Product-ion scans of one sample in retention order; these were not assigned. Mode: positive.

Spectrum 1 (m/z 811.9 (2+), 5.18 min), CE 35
1166.5 / 17 | 1165.5 / 13 | 794.4 / 9 | 788.9 / 26 | 737.5 / 100 | 736.8 / 52 | 723.6 / 13 | 680.9 / 55 | 680.1 / 31 | 666.8 / 11

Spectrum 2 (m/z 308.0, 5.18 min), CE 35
280.0 / 100 | 266.0 / 47 | 245.1 / 15 | 244.1 / 89 | 237.9 / 4 | 209.1 / 11 | 208.1 / 6 | 202.0 / 24 | 180.2 / 3 | 175.1 / 7

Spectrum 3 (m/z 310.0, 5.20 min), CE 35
282.0 / 100 | 267.9 / 56 | 247.1 / 7 | 246.1 / 57 | 245.2 / 6 | 244.1 / 28 | 209.1 / 7 | 208.0 / 6 | 204.1 / 16 | 202.1 / 9

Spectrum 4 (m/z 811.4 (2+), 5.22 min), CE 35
1165.5 / 18 | 1164.5 / 10 | 793.5 / 12 | 788.3 / 20 | 737.5 / 29 | 736.7 / 100 | 723.0 / 14 | 681.0 / 13 | 680.2 / 56 | 666.1 / 13

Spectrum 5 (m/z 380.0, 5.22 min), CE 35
311.9 / 100

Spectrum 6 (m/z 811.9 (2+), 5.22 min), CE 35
1166.5 / 18 | 1165.5 / 11 | 788.8 / 24 | 737.5 / 100 | 736.8 / 50 | 728.4 / 9 | 723.5 / 16 | 680.8 / 67 | 680.0 / 16 | 666.7 / 21

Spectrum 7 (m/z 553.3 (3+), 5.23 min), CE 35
701.6 / 28 | 691.4 / 36 | 690.5 / 100 | 676.5 / 52 | 632.5 / 26 | 631.7 / 47 | 575.4 / 50 | 541.8 / 39 | 532.2 / 33 | 457.2 / 32

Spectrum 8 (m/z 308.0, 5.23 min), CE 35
280.0 / 100 | 265.9 / 47 | 245.1 / 12 | 244.1 / 85 | 237.9 / 3 | 209.2 / 10 | 208.1 / 8 | 202.0 / 26 | 180.2 / 3 | 175.1 / 9

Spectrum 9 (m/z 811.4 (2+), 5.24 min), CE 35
1165.5 / 18 | 1164.4 / 7 | 793.6 / 12 | 788.4 / 23 | 737.0 / 100 | 736.3 / 11 | 728.1 / 10 | 722.8 / 12 | 680.4 / 61 | 666.2 / 15

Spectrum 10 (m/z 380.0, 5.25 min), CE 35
311.9 / 100

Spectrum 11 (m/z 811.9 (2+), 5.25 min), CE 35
1166.5 / 18 | 1165.5 / 13 | 794.1 / 17 | 788.8 / 24 | 737.5 / 100 | 736.8 / 63 | 723.5 / 17 | 681.4 / 13 | 680.7 / 65 | 667.0 / 15

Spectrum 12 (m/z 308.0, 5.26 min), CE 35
280.0 / 100 | 266.0 / 60 | 245.1 / 16 | 244.1 / 94 | 223.0 / 3 | 216.1 / 4 | 209.2 / 9 | 208.1 / 10 | 202.0 / 27 | 175.1 / 8

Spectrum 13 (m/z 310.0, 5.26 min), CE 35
282.0 / 100 | 267.9 / 54 | 247.0 / 9 | 246.0 / 53 | 245.1 / 5 | 244.1 / 28 | 209.1 / 5 | 204.1 / 21 | 202.1 / 8 | 177.0 / 7

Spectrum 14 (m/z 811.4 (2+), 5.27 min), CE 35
1165.6 / 20 | 1164.6 / 11 | 793.9 / 16 | 788.5 / 26 | 737.5 / 32 | 736.7 / 100 | 723.0 / 20 | 680.9 / 28 | 680.2 / 58 | 666.6 / 11

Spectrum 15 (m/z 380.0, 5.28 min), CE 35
312.0 / 100

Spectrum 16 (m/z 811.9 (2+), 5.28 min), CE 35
1223.6 / 10 | 1166.5 / 20 | 1165.5 / 13 | 789.0 / 37 | 737.6 / 100 | 736.9 / 69 | 723.3 / 12 | 680.9 / 54 | 680.1 / 31 | 666.7 / 19

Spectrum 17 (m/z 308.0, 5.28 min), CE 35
280.0 / 100 | 266.0 / 52 | 245.1 / 12 | 244.1 / 90 | 223.1 / 2 | 209.1 / 10 | 208.1 / 6 | 202.0 / 30 | 180.1 / 3 | 175.1 / 8

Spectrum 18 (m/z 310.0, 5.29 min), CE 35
282.0 / 100 | 267.9 / 54 | 247.1 / 9 | 246.0 / 59 | 244.1 / 31 | 209.2 / 6 | 208.1 / 5 | 204.1 / 19 | 202.1 / 10 | 177.2 / 5

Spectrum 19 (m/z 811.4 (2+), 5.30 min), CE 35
1165.5 / 19 | 1164.5 / 10 | 793.6 / 11 | 788.4 / 23 | 737.5 / 40 | 736.7 / 100 | 722.8 / 15 | 681.0 / 20 | 680.1 / 55 | 666.6 / 15

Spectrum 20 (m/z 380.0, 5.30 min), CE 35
312.0 / 100

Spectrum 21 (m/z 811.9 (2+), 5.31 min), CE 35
1166.5 / 17 | 1165.6 / 12 | 789.0 / 22 | 737.4 / 100 | 736.7 / 43 | 723.5 / 14 | 680.9 / 51 | 680.2 / 31 | 667.0 / 13 | 666.2 / 9

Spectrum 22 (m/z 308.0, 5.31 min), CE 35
280.0 / 100 | 266.0 / 50 | 245.1 / 13 | 244.1 / 93 | 216.1 / 3 | 209.1 / 10 | 208.1 / 8 | 202.1 / 35 | 180.2 / 4 | 175.1 / 9

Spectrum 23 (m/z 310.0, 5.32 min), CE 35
282.0 / 100 | 268.0 / 51 | 247.1 / 10 | 246.1 / 56 | 245.2 / 7 | 244.0 / 25 | 208.3 / 5 | 204.0 / 18 | 202.1 / 11 | 177.0 / 6

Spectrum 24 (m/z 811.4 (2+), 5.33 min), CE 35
1165.6 / 15 | 1164.6 / 9 | 793.6 / 12 | 788.3 / 15 | 737.4 / 24 | 736.8 / 100 | 722.8 / 16 | 681.1 / 14 | 680.2 / 51 | 666.2 / 13

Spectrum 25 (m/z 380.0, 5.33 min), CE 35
311.9 / 100

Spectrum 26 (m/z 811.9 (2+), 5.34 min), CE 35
1166.5 / 15 | 1165.6 / 10 | 794.0 / 11 | 788.9 / 20 | 737.4 / 100 | 736.7 / 32 | 723.3 / 17 | 681.4 / 9 | 680.6 / 63 | 667.0 / 14

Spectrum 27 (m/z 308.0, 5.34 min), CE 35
280.0 / 100 | 266.1 / 52 | 245.1 / 13 | 244.1 / 91 | 238.1 / 4 | 209.1 / 10 | 208.2 / 8 | 202.0 / 29 | 180.2 / 4 | 175.1 / 11

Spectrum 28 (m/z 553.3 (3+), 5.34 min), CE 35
701.5 / 31 | 690.5 / 100 | 676.3 / 28 | 631.9 / 49 | 621.9 / 22 | 575.4 / 47 | 541.8 / 28 | 533.6 / 32 | 457.1 / 26 | 451.4 / 23

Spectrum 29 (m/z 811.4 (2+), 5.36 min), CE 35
1222.5 / 7 | 1165.5 / 15 | 1164.6 / 9 | 793.7 / 6 | 788.5 / 17 | 736.9 / 100 | 722.7 / 11 | 681.0 / 9 | 680.2 / 40 | 666.3 / 13

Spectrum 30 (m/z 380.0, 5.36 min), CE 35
311.9 / 100

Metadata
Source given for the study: Spinacia oleracea
Instrument: LTQ-FT (Thermo Fisher Scientific)
Sample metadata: organism: Spinacia oleracea; tissue: leaf; cultivar: Kurohaminstarland
Project: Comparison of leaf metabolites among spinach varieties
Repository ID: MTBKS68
